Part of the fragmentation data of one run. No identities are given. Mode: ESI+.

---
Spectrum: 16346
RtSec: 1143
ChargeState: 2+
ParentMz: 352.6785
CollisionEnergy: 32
mz: [57.0703, 147.1169, 191.1434, 202.8733, 203.8734, 204.8738, 208.0405, 219.8654, 220.8779, 221.8844, 222.0180, 230.0607, 246.0914, 262.0490, 263.0510, 264.0293, 271.1086, 278.0806, 279.0805, 291.0784, 296.6181, 305.9435, 306.9390, 316.6331, 323.9544, 324.6472, 324.9555, 325.1484, 342.0187, 344.6632, 345.1659, 352.6788, 403.2035, 404.2074, 459.2674, 460.2730]
y: [128, 76, 175, 48, 86, 34, 58, 49, 37, 70, 81, 70, 80, 194, 40, 47, 77, 189, 56, 72, 51, 129, 50, 44, 144, 172, 60, 67, 50, 101, 33, 999, 179, 30, 219, 42]

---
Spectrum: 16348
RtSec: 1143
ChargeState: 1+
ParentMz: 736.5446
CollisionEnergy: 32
mz: [74.0965, 184.0733, 495.2729, 551.3307]
y: [999, 20, 11, 12]

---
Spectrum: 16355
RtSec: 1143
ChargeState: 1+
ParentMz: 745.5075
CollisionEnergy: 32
mz: [82.9454, 83.0605, 86.0965, 125.0001, 184.0735, 185.0772, 685.4378, 687.4438]
y: [24, 999, 33, 14, 256, 15, 37, 15]

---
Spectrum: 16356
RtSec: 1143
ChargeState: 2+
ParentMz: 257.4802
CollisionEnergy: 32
mz: [51.9404, 54.4227, 67.9351, 80.9476, 96.9383, 102.9481, 125.0267, 140.0694, 144.9600, 145.9657, 146.9744, 166.9469, 180.9617, 182.9413, 194.9789, 196.9566, 197.9569, 199.8765, 200.8924, 201.8951, 202.8861, 203.8847, 210.9719, 211.9793, 214.9673, 216.8958, 217.8825, 218.8825, 219.8827, 220.8821, 224.9897, 227.4520, 242.9996, 244.0001, 279.2935, 302.8197]
y: [84, 74, 137, 102, 74, 80, 343, 150, 82, 89, 90, 170, 815, 97, 361, 777, 100, 119, 121, 70, 446, 92, 999, 65, 147, 86, 311, 340, 226, 90, 299, 208, 129, 95, 74, 84]

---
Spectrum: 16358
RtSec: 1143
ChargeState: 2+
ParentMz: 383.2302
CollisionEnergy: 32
mz: [57.0702, 80.9485, 90.9777, 91.0544, 105.0700, 147.1172, 148.1203, 153.0709, 233.0381, 237.0204, 269.0270, 287.0380, 302.8306, 304.9409, 322.9532, 327.0104, 327.0786, 327.1668, 351.2152, 354.8767, 360.2097, 369.2144, 369.7161, 376.2245, 549.2714, 567.2792]
y: [186, 31, 24, 27, 23, 225, 27, 26, 38, 27, 33, 41, 24, 26, 35, 20, 999, 57, 56, 39, 68, 408, 154, 92, 115, 80]

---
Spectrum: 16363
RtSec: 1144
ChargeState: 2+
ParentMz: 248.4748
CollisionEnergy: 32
mz: [96.9377, 99.0443, 114.9478, 115.0755, 128.9640, 131.0008, 146.9747, 147.9908, 150.9693, 152.9863, 159.0652, 186.0062, 188.0227, 189.0076, 193.9956, 202.0361, 203.8833, 216.0222, 216.0939, 217.0143, 217.8599, 220.0394, 220.4453, 220.9470, 227.4510, 227.9530, 229.4495, 229.9536, 233.1545, 234.0284, 234.4603, 235.0163, 236.4577, 236.9574, 241.8594, 289.9187]
y: [236, 260, 134, 157, 167, 112, 407, 252, 119, 104, 638, 200, 669, 375, 127, 114, 160, 165, 142, 198, 110, 136, 617, 181, 999, 434, 473, 109, 179, 218, 118, 154, 491, 218, 131, 363]

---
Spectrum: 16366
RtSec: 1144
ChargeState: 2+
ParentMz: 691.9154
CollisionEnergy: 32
mz: [147.1174, 367.1092, 420.1014, 423.1741, 460.1254, 479.2354, 480.2333, 535.2973, 536.3102, 552.1917, 553.1944, 591.3698, 592.2125, 593.2213, 607.2278, 608.2505, 632.2570, 647.4245, 648.2431, 648.4201, 649.2811, 662.4544, 664.3134, 665.3150, 666.3179, 691.9148, 704.3510, 705.3496, 720.3821, 721.3845, 722.3710, 752.3713, 1194.6671, 1325.7399, 1326.7484, 1327.7592]
y: [79, 49, 73, 111, 35, 117, 27, 115, 32, 121, 30, 112, 137, 41, 48, 62, 47, 832, 50, 196, 30, 69, 138, 50, 30, 999, 145, 55, 282, 116, 64, 53, 52, 38, 62, 44]

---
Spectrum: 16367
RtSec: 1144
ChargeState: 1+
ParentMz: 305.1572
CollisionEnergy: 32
mz: [51.9404, 67.9351, 68.9427, 83.9298, 84.9375, 102.9480, 144.9586, 183.8567, 184.8643, 185.8708, 200.8582, 201.8656, 202.8735, 203.8791, 204.8830, 216.8902, 217.8579, 218.8684, 219.8747, 220.8840, 221.8840, 230.8653, 232.8807, 234.8995, 236.8791, 242.9050, 248.8755, 258.8448, 259.8398, 272.9524, 273.0756, 276.8501, 277.8493, 290.9629, 291.9626, 305.1577]
y: [96, 167, 24, 19, 64, 35, 26, 26, 32, 26, 30, 205, 494, 159, 29, 85, 45, 556, 194, 698, 76, 58, 40, 116, 27, 99, 18, 23, 18, 33, 16, 38, 33, 226, 22, 999]

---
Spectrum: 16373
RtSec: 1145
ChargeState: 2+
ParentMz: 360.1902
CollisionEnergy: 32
mz: [50.7537, 57.0700, 90.9770, 116.8792, 147.1167, 191.1433, 203.8787, 222.0212, 230.0618, 246.0914, 262.0506, 266.9817, 271.1104, 278.0800, 279.0792, 296.6189, 298.3104, 302.7905, 303.8091, 316.6301, 324.6469, 325.1443, 344.6667, 346.9267, 352.6780, 353.1793, 353.6791, 403.2070, 459.2600, 460.2640, 648.2837]
y: [15, 75, 24, 16, 59, 54, 21, 26, 24, 25, 59, 44, 42, 70, 42, 26, 32, 37, 22, 26, 69, 38, 37, 26, 999, 669, 42, 91, 107, 23, 17]

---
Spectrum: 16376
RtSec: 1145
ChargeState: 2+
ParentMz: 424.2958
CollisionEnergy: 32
mz: [67.0540, 71.0856, 79.0541, 81.0695, 86.0964, 93.0699, 95.0855, 104.1058, 109.1010, 121.1007, 125.0002, 184.0735, 185.0777, 256.0029, 258.0041, 259.0013, 264.2688, 286.1444, 286.6472, 293.1519, 293.6558, 294.1590, 294.6636, 300.1594, 352.6780, 398.2712, 398.7760, 399.2771, 399.7760, 408.2841, 408.7821, 415.2894, 415.7884, 551.3088, 552.3118, 614.4749]
y: [22, 20, 24, 23, 119, 28, 26, 35, 17, 19, 55, 999, 27, 44, 24, 74, 59, 22, 24, 240, 40, 141, 25, 74, 22, 24, 215, 311, 383, 46, 87, 25, 55, 19, 51, 20]

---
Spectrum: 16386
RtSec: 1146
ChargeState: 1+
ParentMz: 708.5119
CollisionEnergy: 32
mz: [57.0704, 59.0592, 76.9375, 204.0867, 239.0670, 264.2681, 280.2627, 282.2789, 327.0788, 383.1398, 439.2045, 495.2661, 551.3315, 607.3911, 663.4515]
y: [77, 43, 52, 101, 65, 612, 61, 101, 267, 569, 619, 999, 531, 558, 539]

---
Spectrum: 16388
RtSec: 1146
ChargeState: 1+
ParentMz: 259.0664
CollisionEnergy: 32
mz: [51.9406, 58.0648, 67.9352, 68.9427, 83.9298, 101.9390, 102.9484, 132.9589, 144.9592, 145.9632, 167.0192, 170.1182, 174.9867, 183.0155, 185.0292, 185.0618, 197.0304, 198.9572, 201.0248, 201.8645, 202.8743, 203.8816, 204.8860, 212.9724, 213.0269, 215.0402, 217.8636, 218.8681, 219.8770, 220.8818, 227.0482, 231.0369, 232.8885, 245.0508, 245.1088]
y: [61, 24, 62, 27, 23, 18, 21, 22, 43, 16, 95, 46, 20, 42, 297, 28, 145, 28, 74, 85, 30, 57, 18, 33, 59, 989, 19, 248, 187, 47, 92, 42, 27, 999, 40]

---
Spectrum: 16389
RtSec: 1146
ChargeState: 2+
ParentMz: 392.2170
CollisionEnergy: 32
mz: [57.0701, 71.0852, 95.0864, 121.1018, 147.1179, 149.0233, 149.0607, 150.0266, 155.1992, 191.1447, 195.7274, 217.3388, 246.0968, 258.6136, 262.0505, 266.9813, 270.2799, 271.1068, 278.0817, 279.0823, 283.9348, 294.3159, 296.6211, 324.6502, 352.6783, 353.1788, 359.6918, 360.1968, 360.6899, 377.7399, 377.9241, 378.2384, 392.2151, 403.2057, 459.2669]
y: [90, 22, 27, 17, 107, 37, 66, 19, 18, 20, 18, 22, 22, 43, 40, 25, 57, 21, 43, 45, 21, 48, 22, 33, 999, 765, 82, 33, 28, 79, 36, 39, 23, 60, 66]

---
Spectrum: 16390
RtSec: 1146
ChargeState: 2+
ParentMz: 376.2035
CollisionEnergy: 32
mz: [57.0703, 70.1433, 90.9769, 106.6355, 158.9640, 177.1526, 202.8765, 208.0184, 233.1748, 266.9847, 296.9546, 339.4052, 348.4096, 348.9101, 352.6795, 353.1800, 459.2576, 558.9914]
y: [124, 89, 342, 83, 234, 89, 110, 98, 92, 91, 161, 145, 372, 143, 999, 436, 143, 122]

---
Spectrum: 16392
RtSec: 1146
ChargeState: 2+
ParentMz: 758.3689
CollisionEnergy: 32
mz: [146.9825, 184.0737, 291.8043, 302.8017, 303.8036, 372.7150, 374.7305, 397.9020, 405.8786, 435.9276, 437.9203, 439.9133, 440.9138, 453.9258, 552.8658, 564.8542, 582.8906, 584.9059, 594.9006, 596.8975, 598.6856, 598.8918, 599.8916, 612.8981, 613.9030, 617.5507, 626.8983, 698.5186, 743.8732, 754.8677, 755.8702, 771.8615, 772.8707, 916.8357, 917.8314, 918.8351]
y: [95, 719, 100, 86, 79, 80, 102, 72, 169, 116, 93, 329, 63, 142, 63, 70, 88, 152, 189, 290, 72, 999, 259, 313, 114, 280, 87, 126, 84, 63, 78, 138, 65, 238, 117, 68]

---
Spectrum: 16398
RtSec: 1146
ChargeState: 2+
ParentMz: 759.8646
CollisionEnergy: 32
mz: [125.0000, 184.0735, 184.1023]
y: [46, 999, 21]

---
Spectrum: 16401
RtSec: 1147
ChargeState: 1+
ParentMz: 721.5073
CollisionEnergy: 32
mz: [59.0606, 184.0732, 233.0772, 595.4822]
y: [999, 388, 45, 48]

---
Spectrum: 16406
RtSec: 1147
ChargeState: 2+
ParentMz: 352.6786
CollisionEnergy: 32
mz: [57.0699, 80.9476, 84.9377, 191.1431, 199.8880, 202.8720, 203.8735, 204.8730, 217.8921, 218.8649, 219.8651, 220.8800, 221.8843, 222.0186, 222.8823, 246.0912, 257.9465, 262.0485, 271.1097, 273.9402, 278.0810, 281.1790, 287.9329, 291.9524, 304.9418, 305.9436, 306.9423, 322.9512, 323.9549, 324.6476, 324.9561, 337.9674, 344.6638, 352.6785, 403.2038, 459.2692]
y: [97, 87, 66, 127, 70, 181, 465, 165, 89, 147, 348, 204, 372, 94, 106, 79, 73, 175, 75, 75, 173, 73, 75, 152, 66, 764, 313, 78, 890, 132, 370, 105, 93, 999, 158, 200]

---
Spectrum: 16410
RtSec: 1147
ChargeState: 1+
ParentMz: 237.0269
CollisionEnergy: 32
mz: [60.9380, 71.0492, 73.0469, 76.9329, 77.9407, 85.0642, 90.9480, 90.9759, 93.9353, 94.9436, 106.9436, 107.0516, 108.9593, 116.9840, 118.9424, 120.9599, 122.9744, 126.9702, 132.9790, 144.9793, 146.9946, 148.9722, 150.9905, 158.9943, 160.9749, 161.0094, 177.0044, 189.0056, 190.9853, 191.0193, 205.0054, 207.0677, 209.0298, 222.9547, 223.0093, 223.0635]
y: [50, 211, 88, 105, 48, 43, 33, 54, 70, 96, 481, 49, 999, 55, 39, 81, 106, 105, 54, 47, 47, 99, 127, 56, 61, 76, 76, 63, 42, 156, 87, 111, 113, 169, 43, 484]

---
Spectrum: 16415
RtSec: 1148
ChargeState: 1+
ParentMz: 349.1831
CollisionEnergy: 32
mz: [64.9776, 67.9354, 80.9478, 139.0152, 199.8700, 200.8790, 214.8942, 216.8718, 217.8852, 218.8922, 232.9071, 272.9835, 284.9385, 302.7872, 302.9467, 320.9591, 338.9677, 349.1833]
y: [11, 8, 10, 22, 12, 63, 12, 44, 9, 55, 12, 75, 17, 18, 72, 94, 13, 999]

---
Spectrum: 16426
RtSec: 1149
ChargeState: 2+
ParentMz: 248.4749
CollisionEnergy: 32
mz: [80.9478, 96.9375, 99.0438, 99.0807, 116.9841, 128.9641, 146.9746, 147.9898, 159.0649, 184.3390, 186.0062, 188.0235, 189.0070, 190.0099, 193.9990, 201.8625, 203.8793, 206.8692, 209.8831, 216.0189, 217.0076, 218.8695, 220.0409, 220.4429, 220.9456, 227.4516, 227.5001, 227.9525, 229.4493, 229.9512, 233.1532, 234.0276, 234.4596, 235.0202, 236.4572, 289.9172]
y: [89, 222, 118, 112, 111, 110, 365, 249, 404, 76, 212, 554, 297, 83, 89, 92, 86, 86, 104, 131, 103, 76, 86, 366, 150, 999, 90, 290, 159, 92, 214, 257, 133, 96, 401, 251]

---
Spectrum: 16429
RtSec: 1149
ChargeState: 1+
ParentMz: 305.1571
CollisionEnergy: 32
mz: [51.9403, 67.9351, 68.9425, 84.9375, 90.9762, 102.9481, 144.9585, 183.8563, 184.8616, 185.8707, 200.8572, 201.8658, 202.8735, 203.8801, 204.8827, 215.8815, 216.8904, 217.8575, 218.8683, 219.8753, 220.8841, 221.8853, 230.8666, 232.8823, 234.8999, 236.8783, 242.9053, 259.1444, 272.9514, 276.8510, 276.9460, 277.8501, 290.9630, 291.9636, 294.9557, 305.1580]
y: [101, 196, 24, 58, 20, 40, 21, 19, 33, 31, 25, 203, 479, 176, 25, 19, 78, 50, 603, 211, 762, 73, 66, 51, 125, 24, 92, 18, 37, 54, 18, 40, 219, 25, 25, 999]

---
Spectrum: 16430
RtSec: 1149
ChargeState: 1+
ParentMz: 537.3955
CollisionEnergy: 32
mz: [57.0700, 70.0983, 80.9485, 302.8105, 537.3961]
y: [7, 5, 8, 7, 999]

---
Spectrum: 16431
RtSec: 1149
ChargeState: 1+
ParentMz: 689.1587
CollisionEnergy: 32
mz: [73.0470, 361.0271, 472.6573, 689.1604]
y: [49, 67, 36, 999]

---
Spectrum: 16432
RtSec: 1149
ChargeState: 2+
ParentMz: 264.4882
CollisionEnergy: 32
mz: [57.9351, 72.9375, 74.9378, 96.9376, 106.9596, 114.9487, 128.9639, 135.9718, 146.9742, 203.8819, 206.8688, 208.8835, 209.8778, 210.8826, 211.4399, 218.4455, 218.9516, 220.4439, 220.9445, 224.8791, 226.9557, 227.4516, 227.9518, 229.4498, 229.9509, 234.4594, 234.9603, 236.4569, 236.9565, 241.8617, 243.4650, 243.9653, 249.8728, 271.9091, 289.9188, 290.9192]
y: [51, 46, 70, 95, 36, 49, 79, 61, 193, 48, 38, 47, 88, 57, 36, 69, 43, 238, 78, 34, 64, 999, 300, 114, 48, 432, 136, 452, 150, 63, 189, 62, 38, 61, 155, 35]

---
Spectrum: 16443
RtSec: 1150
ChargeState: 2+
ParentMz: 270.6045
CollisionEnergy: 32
mz: [57.9354, 80.9469, 88.0757, 108.9420, 108.9594, 109.9602, 110.9567, 122.9572, 151.9980, 182.8864, 198.8799, 199.8894, 200.8971, 201.8949, 202.8911, 213.9090, 214.9137, 216.8896, 217.8907, 218.8895, 222.9518, 223.9537, 224.9486, 227.9240, 228.8864, 228.9354, 229.8771, 230.8744, 232.9075, 238.9677, 241.9628, 242.9616, 243.8914, 244.8889, 255.9831, 256.9758]
y: [115, 151, 147, 164, 222, 215, 710, 102, 103, 194, 499, 541, 999, 430, 117, 211, 774, 706, 344, 678, 138, 310, 579, 104, 153, 207, 197, 161, 112, 205, 199, 403, 105, 148, 110, 159]

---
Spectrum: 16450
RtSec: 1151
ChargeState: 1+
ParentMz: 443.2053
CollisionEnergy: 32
mz: [80.9475, 90.9766, 100.1128, 142.9385, 158.9643, 319.2203, 363.2470, 366.8173, 443.2036]
y: [7, 17, 6, 149, 9, 9, 19, 5, 999]

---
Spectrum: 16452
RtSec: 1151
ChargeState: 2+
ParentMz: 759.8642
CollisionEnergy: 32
mz: [125.0000, 184.0735, 598.8903]
y: [45, 999, 11]

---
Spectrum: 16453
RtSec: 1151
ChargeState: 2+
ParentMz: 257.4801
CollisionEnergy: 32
mz: [51.9401, 67.9348, 80.9474, 82.9443, 87.0800, 125.0266, 140.0684, 144.9592, 146.9741, 166.9456, 180.9619, 182.9401, 194.9767, 196.9557, 197.9577, 198.9705, 199.8764, 200.8983, 202.8867, 203.8806, 210.9722, 211.9775, 212.9812, 214.9664, 216.8911, 217.8849, 218.8828, 219.8802, 219.9499, 220.4489, 220.8888, 224.9884, 225.0710, 227.4505, 228.9824, 242.9991]
y: [101, 79, 202, 73, 91, 442, 96, 92, 98, 142, 797, 163, 446, 658, 179, 77, 96, 87, 389, 145, 999, 79, 74, 142, 113, 342, 372, 214, 86, 87, 126, 333, 94, 165, 142, 173]

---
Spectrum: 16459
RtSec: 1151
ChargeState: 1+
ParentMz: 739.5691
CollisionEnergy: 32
mz: [184.8754, 203.0541, 208.1110, 403.8596, 503.3306, 739.5701]
y: [14, 14, 9, 10, 10, 999]

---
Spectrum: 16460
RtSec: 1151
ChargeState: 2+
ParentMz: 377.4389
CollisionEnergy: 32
mz: [80.9478, 90.9768, 260.9317, 278.9450, 281.3724, 296.9561, 302.8144, 308.9696, 310.8892, 310.9699, 312.3732, 313.1660, 314.9636, 316.9616, 317.8758, 319.3891, 321.3778, 321.8779, 325.3824, 328.3996, 328.9027, 331.1798, 331.3999, 337.4089, 340.4032, 340.9049, 346.9182, 347.4125, 348.8272, 348.9149, 349.4075, 349.9075, 356.4203, 356.9157, 358.4137, 358.9110]
y: [86, 80, 85, 109, 55, 118, 57, 58, 63, 88, 89, 63, 70, 68, 56, 60, 133, 55, 63, 182, 108, 62, 80, 109, 313, 146, 109, 124, 67, 81, 999, 520, 244, 87, 173, 95]

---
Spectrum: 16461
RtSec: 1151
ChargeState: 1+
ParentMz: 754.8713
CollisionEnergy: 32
mz: [78.9585, 90.0917, 362.2766]
y: [758, 972, 999]

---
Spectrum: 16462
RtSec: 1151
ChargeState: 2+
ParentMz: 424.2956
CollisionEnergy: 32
mz: [69.0720, 80.9480, 81.0698, 82.9453, 86.0968, 90.9771, 100.1127, 104.1065, 147.9911, 158.9626, 184.0735, 203.8803, 220.8880, 236.2339, 256.0019, 259.0019, 279.1360, 279.6404, 280.1483, 293.1531, 294.1604, 398.7775, 399.2781, 399.3877, 399.7742, 408.2860, 408.7810, 411.8659, 415.2901, 415.7880]
y: [31, 104, 42, 47, 123, 65, 39, 41, 39, 33, 999, 93, 39, 41, 45, 57, 145, 39, 99, 67, 46, 193, 302, 52, 431, 72, 141, 49, 41, 76]

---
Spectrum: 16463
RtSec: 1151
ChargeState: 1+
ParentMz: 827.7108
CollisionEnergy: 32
mz: [69.0695, 71.0856, 80.9480, 81.0696, 83.0857, 85.1011, 95.0853, 97.1016, 109.1019, 137.1338, 161.8980, 184.0742, 523.4691, 545.4583, 549.4958, 551.5004, 571.4727, 577.5123, 599.5122, 827.7114]
y: [35, 44, 30, 41, 25, 34, 93, 36, 31, 26, 24, 42, 52, 66, 93, 29, 97, 43, 54, 999]

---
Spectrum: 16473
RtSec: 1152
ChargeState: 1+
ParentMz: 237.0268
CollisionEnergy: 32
mz: [60.9376, 71.0493, 73.0470, 76.9330, 77.9398, 82.9445, 85.0640, 90.9754, 93.9357, 94.9440, 101.0947, 104.9476, 106.9438, 107.0508, 108.9592, 116.9829, 120.9600, 122.9753, 126.9698, 132.9780, 144.9785, 146.9931, 148.9719, 150.9900, 158.9946, 160.9730, 161.0092, 177.0042, 189.0053, 191.0190, 204.9985, 207.0205, 207.0671, 209.0336, 222.9539, 223.0637]
y: [63, 205, 85, 99, 49, 42, 33, 55, 85, 84, 34, 35, 485, 48, 999, 45, 88, 97, 96, 45, 36, 34, 94, 112, 43, 49, 56, 65, 65, 136, 67, 51, 90, 115, 179, 488]

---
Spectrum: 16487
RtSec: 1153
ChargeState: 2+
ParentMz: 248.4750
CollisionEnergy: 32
mz: [72.9359, 96.9380, 99.0439, 99.0800, 104.9856, 128.9645, 130.9991, 132.9608, 144.9584, 146.9748, 147.9910, 152.9851, 159.0656, 186.0073, 188.0223, 188.9713, 189.0079, 202.0352, 203.8812, 216.0177, 217.0149, 220.0429, 220.4436, 220.9455, 220.9921, 227.4514, 227.9523, 229.4514, 229.9519, 233.1546, 234.0287, 234.4592, 235.0268, 236.4576, 236.9593, 289.9203]
y: [102, 205, 155, 112, 94, 96, 140, 107, 97, 412, 356, 129, 500, 216, 623, 97, 251, 116, 93, 97, 129, 164, 439, 189, 123, 999, 475, 262, 125, 254, 323, 135, 134, 512, 208, 340]

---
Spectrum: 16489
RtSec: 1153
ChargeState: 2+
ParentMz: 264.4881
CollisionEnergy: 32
mz: [57.9351, 72.9370, 74.9380, 96.9378, 106.9592, 114.9477, 128.9641, 135.9705, 136.9541, 144.9584, 146.9745, 201.8645, 206.8688, 208.8827, 209.8753, 210.8821, 218.4473, 218.9512, 220.4440, 220.9442, 224.8809, 225.4561, 226.9537, 227.4518, 227.9521, 229.4486, 234.4598, 234.9605, 236.4569, 236.9564, 241.8609, 243.4647, 243.9651, 249.8727, 271.9078, 289.9176]
y: [58, 53, 70, 94, 42, 39, 90, 56, 39, 52, 225, 35, 39, 55, 77, 65, 58, 49, 259, 56, 47, 36, 61, 999, 349, 135, 492, 140, 541, 193, 60, 204, 91, 42, 46, 164]

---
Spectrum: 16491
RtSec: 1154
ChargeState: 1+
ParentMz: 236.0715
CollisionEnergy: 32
mz: [51.9403, 67.9349, 75.9355, 80.9478, 82.9448, 83.9298, 86.0961, 89.9513, 90.9763, 101.9401, 104.9485, 105.0332, 106.9438, 106.9637, 107.9617, 108.9593, 118.9433, 119.9509, 125.9722, 127.9680, 130.9423, 139.9893, 144.9594, 174.0064, 175.9975, 176.0225, 181.9263, 189.9561, 192.9195, 193.9983, 204.0175, 207.9673, 208.0454, 221.9539, 222.0278, 225.9773]
y: [183, 99, 85, 102, 71, 146, 69, 77, 107, 75, 99, 160, 107, 202, 999, 236, 89, 94, 333, 123, 169, 69, 77, 824, 259, 447, 105, 85, 73, 116, 78, 157, 154, 171, 118, 69]

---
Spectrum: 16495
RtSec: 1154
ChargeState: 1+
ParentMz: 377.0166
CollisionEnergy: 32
mz: [80.9478, 90.9767, 202.8737, 218.8667, 220.8815, 260.9325, 266.9832, 278.9434, 296.9501, 308.9661, 312.3721, 314.9609, 316.9604, 320.3789, 320.8865, 321.3757, 321.8506, 328.4006, 328.9005, 331.1802, 334.3896, 336.4117, 337.4042, 339.4027, 340.4039, 346.9176, 348.4099, 348.9142, 349.4075, 356.4158, 358.4113, 362.8905]
y: [92, 87, 184, 98, 81, 80, 78, 176, 251, 81, 79, 104, 148, 85, 78, 182, 80, 249, 101, 84, 89, 76, 187, 169, 345, 121, 297, 94, 999, 143, 214, 84]

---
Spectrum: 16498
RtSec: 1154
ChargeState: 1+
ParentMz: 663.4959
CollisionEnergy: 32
mz: [55.0261, 57.0703, 80.9472, 91.0541, 136.0630, 147.1173, 149.1488, 216.2567, 251.0467, 307.1129, 313.2762, 327.0776, 351.2325, 383.1409, 439.2042, 439.3444, 495.2664, 551.3300, 551.4846, 607.3891, 663.4914]
y: [34, 111, 11, 12, 32, 17, 11, 12, 36, 11, 20, 438, 34, 448, 471, 20, 999, 591, 13, 401, 882]

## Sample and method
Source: Homo sapiens
Mass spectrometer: Thermo Q Exactive HF-X Orbitrap
Study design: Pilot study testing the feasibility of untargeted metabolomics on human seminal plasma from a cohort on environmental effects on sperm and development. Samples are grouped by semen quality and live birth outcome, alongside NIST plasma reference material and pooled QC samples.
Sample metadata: clinical group: low semen quality; birth outcome: Not-live birth; material: seminal plasma; seminal quality: LSQ
Project: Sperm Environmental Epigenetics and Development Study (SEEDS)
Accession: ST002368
